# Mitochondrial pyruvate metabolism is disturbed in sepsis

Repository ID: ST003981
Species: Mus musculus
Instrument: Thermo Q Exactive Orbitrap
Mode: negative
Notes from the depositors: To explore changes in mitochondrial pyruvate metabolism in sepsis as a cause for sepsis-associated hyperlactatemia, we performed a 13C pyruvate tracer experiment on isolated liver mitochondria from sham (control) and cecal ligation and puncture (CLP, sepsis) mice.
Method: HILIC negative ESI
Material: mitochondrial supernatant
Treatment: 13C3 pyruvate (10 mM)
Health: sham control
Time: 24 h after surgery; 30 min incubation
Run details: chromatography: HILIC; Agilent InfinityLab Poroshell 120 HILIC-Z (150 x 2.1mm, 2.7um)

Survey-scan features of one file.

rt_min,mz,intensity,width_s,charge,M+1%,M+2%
30.01,402.285,4.8e5,51,-,-,-
30.01,213.074,4.5e5,16,-,-,-
30.01,387.285,3.0e5,35,-,-,-
30.02,271.227,3.1e6,15,1,15,-
30.03,500.370,4.3e5,28,-,-,-
30.04,342.263,1.3e6,14,-,-,-
30.04,403.295,4.1e5,125,-,-,-
30.04,320.258,4.0e5,15,-,-,-
30.04,320.221,3.1e5,10,-,-,-
30.05,483.343,1.0e6,49,1,28,-
30.05,213.186,9.8e5,21,-,-,-
30.05,505.301,8.4e5,12,-,-,-
30.05,424.305,5.4e5,18,-,-,-
30.05,90.733,3.4e5,36,-,-,-
30.06,380.279,5.8e6,13,1,25,-
30.06,531.317,4.0e5,11,-,-,-
30.06,212.080,3.5e5,6,-,-,-
30.07,326.268,4.1e5,22,-,-,-
30.08,376.269,2.0e6,17,1,40,-
30.09,449.337,4.3e5,22,-,-,-
30.09,425.345,3.1e5,18,-,-,-
30.10,339.198,6.6e6,13,1,21,5
30.10,385.342,5.6e5,22,-,-,-
30.10,269.186,5.2e5,17,-,-,-
30.11,299.232,3.5e6,13,1,19,-
30.11,334.285,4.0e5,21,-,-,-
30.12,381.230,3.4e6,10,1,18,-
30.12,395.326,3.4e5,16,-,-,-
30.13,369.274,2.7e6,16,1,23,-
30.13,429.296,1.2e6,14,1,25,-
30.13,484.375,3.3e5,44,-,-,-
30.14,368.279,1.1e6,28,-,-,-
30.14,470.396,3.5e5,18,-,-,-
30.15,351.252,1.1e6,13,-,-,-
30.16,653.301,4.7e5,9,-,-,-
30.16,536.406,3.0e5,12,-,-,-
30.17,405.286,1.0e6,12,-,-,-
30.17,405.310,5.7e5,17,-,-,-
30.17,212.070,4.8e5,20,-,-,-
30.17,406.295,3.8e5,15,-,-,-
